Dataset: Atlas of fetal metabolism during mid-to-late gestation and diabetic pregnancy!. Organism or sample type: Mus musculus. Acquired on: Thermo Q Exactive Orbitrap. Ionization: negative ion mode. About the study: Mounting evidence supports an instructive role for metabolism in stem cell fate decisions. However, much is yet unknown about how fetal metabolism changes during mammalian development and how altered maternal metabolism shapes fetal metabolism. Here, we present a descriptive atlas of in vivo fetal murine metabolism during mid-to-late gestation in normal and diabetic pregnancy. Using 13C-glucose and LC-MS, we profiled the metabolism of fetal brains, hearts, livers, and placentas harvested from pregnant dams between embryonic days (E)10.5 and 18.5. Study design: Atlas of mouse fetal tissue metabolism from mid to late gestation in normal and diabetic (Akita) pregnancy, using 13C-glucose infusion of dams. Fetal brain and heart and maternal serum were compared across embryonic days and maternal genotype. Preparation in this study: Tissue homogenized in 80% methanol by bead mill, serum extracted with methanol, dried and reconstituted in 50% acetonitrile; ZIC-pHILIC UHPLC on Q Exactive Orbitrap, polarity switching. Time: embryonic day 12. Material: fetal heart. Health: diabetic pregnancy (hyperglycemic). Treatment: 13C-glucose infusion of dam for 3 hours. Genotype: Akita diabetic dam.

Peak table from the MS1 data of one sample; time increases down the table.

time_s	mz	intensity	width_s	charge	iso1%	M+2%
1193	482.7616	1.4e4	21	-	-	-
1193	378.8001	9.3e3	17	-	-	-
1196	172.9158	9.0e4	89	-	-	-
1196	298.8759	4.0e4	35	-	-	-
1196	278.8767	2.5e4	35	-	-	-
1196	320.8333	2.5e4	28	-	-	-
1196	222.0198	2.2e4	89	-	-	-
1196	256.8629	2.2e4	28	-	-	-
1196	442.7688	1.7e4	28	-	-	-
1196	343.9581	1.7e4	28	-	-	-
1196	222.9098	1.6e4	18	-	-	-
1196	296.8555	1.5e4	28	-	-	-
1196	387.9481	1.3e4	24	-	-	-
1196	404.8396	1.2e4	24	-	-	-
1196	486.7852	1.2e4	24	-	-	-
1196	166.0603	1.2e4	59	-	-	-
1196	388.8514	1.0e4	28	-	-	-
1200	266.0099	5.3e4	89	-	-	-
1200	360.8251	3.0e4	35	-	-	-
1200	426.7947	2.2e4	24	-	-	-
1200	364.8476	2.1e4	38	-	-	-
1200	306.0023	1.9e4	38	-	-	-
1200	409.9298	1.5e4	24	-	-	-
1200	338.8438	1.3e4	21	-	-	-
1200	466.7876	1.2e4	28	-	-	-
1200	322.8946	8.9e3	24	-	-	-
1200	306.8664	8.6e3	24	-	-	-
1200	332.8641	8.1e3	18	-	-	-
1200	124.0502	8.0e3	21	-	-	-
1203	216.9301	7.3e4	35	-	-	-
1203	282.9023	4.7e4	35	-	-	-
1203	210.9251	3.6e4	35	-	-	-
1203	344.8511	2.8e4	52	-	-	-
1203	304.8597	2.2e4	52	-	-	-
1203	270.8923	2.2e4	35	-	-	-
1203	287.9918	2.1e4	38	-	-	-
1203	410.8220	1.9e4	42	-	-	-
1203	250.9179	1.9e4	45	-	-	-
1203	184.9522	1.5e4	32	-	-	-
1203	349.9919	1.2e4	42	-	-	-
1203	240.9211	1.0e4	28	-	-	-
1203	158.9360	8.4e3	28	-	-	-
1203	192.9147	8.1e3	28	-	-	-
1207	238.8881	6.8e4	38	-	-	-
1207	350.8692	2.7e4	45	-	-	-
1207	240.8891	2.7e4	45	-	-	-
1207	288.8946	2.6e4	56	-	-	-
1207	327.9841	2.6e4	49	-	-	-
1207	174.9168	2.3e4	52	-	-	-
1207	348.8739	1.7e4	49	-	-	-
1207	280.8815	1.3e4	45	-	-	-
1207	308.8813	1.3e4	59	-	-	-
1207	316.8778	1.2e4	59	-	-	-
1207	196.9309	1.1e4	28	-	-	-
1207	388.8660	9.9e3	38	-	-	-
1210	322.8702	1.6e4	49	-	-	-
1210	393.9555	1.5e4	56	-	-	-
1210	416.8406	1.5e4	49	-	-	-
1210	450.8145	1.1e4	31	-	-	-
1210	371.9742	9.8e3	38	-	-	-
1210	382.8618	9.3e3	38	-	-	-
1214	182.9380	5.8e4	14	-	-	-
1214	184.9347	2.0e4	14	-	-	-
1214	318.8568	8.9e3	94	-	-	-
1221	178.9139	8.0e3	80	-	-	-
1224	224.9146	3.1e4	185	-	-	-
1224	166.0603	1.2e4	24	-	-	-
1224	336.8665	8.6e3	73	-	-	-
1228	182.9556	6.1e4	166	-	-	-
1231	162.9589	5.6e4	185	-	-	-
1231	248.9267	1.1e4	152	-	-	-
1231	372.8917	1.1e4	101	-	-	-
1231	292.9075	8.6e3	101	-	-	-
1234	200.9562	1.1e5	169	-	-	-
1234	184.9360	1.4e4	24	-	-	-
1234	190.9421	8.8e3	145	-	-	-
1234	278.8803	8.8e3	42	-	-	-
1234	227.9149	8.5e3	56	-	-	-
1234	434.8408	8.3e3	80	-	-	-
1238	332.9001	1.4e4	121	-	-	-
1241	183.0302	3.4e4	76	-	-	-
1241	118.9501	2.8e4	182	-	-	-
1241	184.9527	1.7e4	24	-	-	-
1241	247.9109	1.1e4	118	-	-	-
1241	342.8714	9.2e3	168	-	-	-
1245	182.8977	4.1e4	11	-	-	-
1248	184.9317	2.4e4	45	-	-	-
1248	312.9010	1.8e4	172	-	-	-
1248	264.9076	1.4e4	139	-	-	-
1248	352.8936	1.0e4	162	-	-	-
1248	366.8869	8.0e3	121	-	-	-
1252	266.9285	5.7e4	156	-	-	-
1252	160.9635	3.0e4	169	-	-	-
1252	165.9420	1.5e4	162	-	-	-
1252	185.0267	1.3e4	107	-	-	-
1252	280.8723	9.4e3	135	-	-	-
1252	274.9181	8.6e3	128	-	-	-
1255	158.9426	3.7e4	182	-	-	-
1255	78.9576	2.4e4	210	-	-	-
1255	196.9401	1.3e4	142	-	-	-
